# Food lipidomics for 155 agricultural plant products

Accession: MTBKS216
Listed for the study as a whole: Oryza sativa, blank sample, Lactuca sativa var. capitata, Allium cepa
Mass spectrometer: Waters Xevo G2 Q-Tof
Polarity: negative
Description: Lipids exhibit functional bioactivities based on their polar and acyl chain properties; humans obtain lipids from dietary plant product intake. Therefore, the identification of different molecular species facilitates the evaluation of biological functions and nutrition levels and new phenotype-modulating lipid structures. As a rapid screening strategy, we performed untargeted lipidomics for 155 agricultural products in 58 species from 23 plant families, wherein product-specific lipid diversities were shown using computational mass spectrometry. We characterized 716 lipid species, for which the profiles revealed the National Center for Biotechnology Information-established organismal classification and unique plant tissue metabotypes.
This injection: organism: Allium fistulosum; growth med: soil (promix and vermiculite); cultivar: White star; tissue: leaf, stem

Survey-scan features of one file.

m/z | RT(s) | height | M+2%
144.9232 | 138 | 2.2e2 | -
197.8098 | 139 | 5.3e2 | -
629.3849 | 139 | 2.0e2 | -
303.9377 | 139 | 6.0e2 | -
693.4528 | 139 | 3.7e2 | -
297.8698 | 139 | 3.5e2 | -
123.0573 | 139 | 2.5e2 | -
591.2529 | 139 | 2.3e2 | -
160.8415 | 139 | 2.2e2 | -
765.4651 | 139 | 2.5e2 | -
259.8191 | 140 | 2.9e2 | -
162.8390 | 140 | 3.0e2 | -
676.4261 | 140 | 4.8e2 | -
320.7197 | 141 | 5.8e2 | -
671.4683 | 141 | 4.3e2 | -
693.4496 | 141 | 2.7e2 | -
257.8191 | 141 | 4.4e2 | -
146.9393 | 142 | 2.6e2 | -
180.8385 | 142 | 7.5e2 | -
137.0115 | 142 | 3.4e2 | -
227.2049 | 142 | 2.8e2 | -
106.0412 | 142 | 2.4e2 | -
222.8348 | 142 | 2.2e2 | -
669.4450 | 142 | 5.8e2 | -
695.4653 | 142 | 3.7e2 | -
136.0555 | 142 | 1.9e2 | -
747.4645 | 142 | 1.9e2 | -
278.2203 | 143 | 3.4e2 | -
755.4246 | 143 | 2.6e2 | -
124.0521 | 143 | 2.0e2 | -
195.8109 | 143 | 6.2e2 | -
765.4406 | 143 | 3.8e2 | -
610.3780 | 143 | 3.8e2 | -
169.8767 | 143 | 2.2e2 | -
182.8397 | 144 | 2.0e2 | -
659.4243 | 144 | 6.4e2 | -
121.0448 | 144 | 2.7e2 | -
732.4458 | 144 | 2.7e2 | -
139.0045 | 144 | 2.3e2 | -
663.4206 | 144 | 2.7e2 | -
144.9227 | 144 | 2.6e2 | -
783.4605 | 144 | 5.6e2 | -
637.3855 | 145 | 4.8e2 | -
144.8823 | 145 | 3.4e2 | -
263.8870 | 145 | 2.6e2 | -
724.4720 | 145 | 2.2e2 | -
782.4644 | 146 | 6.3e2 | -
764.4213 | 146 | 3.1e2 | -
718.4488 | 146 | 5.0e2 | -
322.7153 | 146 | 4.1e2 | -
297.8657 | 146 | 2.4e2 | -
148.0551 | 146 | 2.4e2 | -
162.8384 | 146 | 2.0e2 | -
717.4430 | 147 | 4.5e2 | -
255.8235 | 147 | 4.2e2 | -
199.8066 | 147 | 4.6e2 | -
167.8760 | 147 | 2.3e2 | -
697.4913 | 147 | 2.0e2 | -
127.0523 | 147 | 2.0e2 | -
670.4522 | 148 | 3.4e2 | -
672.4750 | 148 | 2.9e2 | -
691.4319 | 148 | 2.6e2 | -
177.9054 | 148 | 2.4e2 | -
158.9795 | 148 | 7.5e2 | -
671.4561 | 148 | 3.8e2 | -
257.8226 | 149 | 3.6e2 | -
695.4638 | 149 | 3.4e2 | -
320.7175 | 149 | 5.4e2 | -
605.3804 | 149 | 4.3e2 | -
844.4232 | 149 | 4.0e2 | -
144.8864 | 150 | 3.4e2 | -
606.3945 | 150 | 2.4e2 | -
322.7084 | 150 | 2.7e2 | -
160.8444 | 150 | 2.6e2 | -
318.7146 | 150 | 2.5e2 | -
130.0412 | 150 | 2.5e2 | -
195.8100 | 151 | 6.4e2 | -
142.8827 | 151 | 2.9e2 | -
722.4570 | 151 | 3.6e2 | -
672.4647 | 151 | 2.1e2 | -
257.8166 | 151 | 4.5e2 | -
120.0582 | 151 | 2.0e2 | -
760.2560 | 151 | 4.3e2 | -
762.2449 | 152 | 4.9e2 | -
691.4233 | 152 | 4.3e2 | -
664.4199 | 152 | 3.1e2 | -
646.4231 | 152 | 7.8e2 | -
671.4650 | 152 | 3.8e2 | -
851.5099 | 152 | 3.0e2 | -
669.4544 | 152 | 6.9e2 | -
221.8444 | 153 | 7.8e2 | -
761.2692 | 153 | 4.0e2 | -
253.2190 | 153 | 6.6e2 | -
174.9545 | 153 | 2.3e2 | -
101.9347 | 153 | 2.1e2 | -
755.4608 | 154 | 3.6e2 | -
610.3719 | 154 | 2.8e2 | -
255.8242 | 154 | 5.9e2 | -
694.4708 | 154 | 5.8e2 | -
732.3624 | 154 | 2.8e2 | -
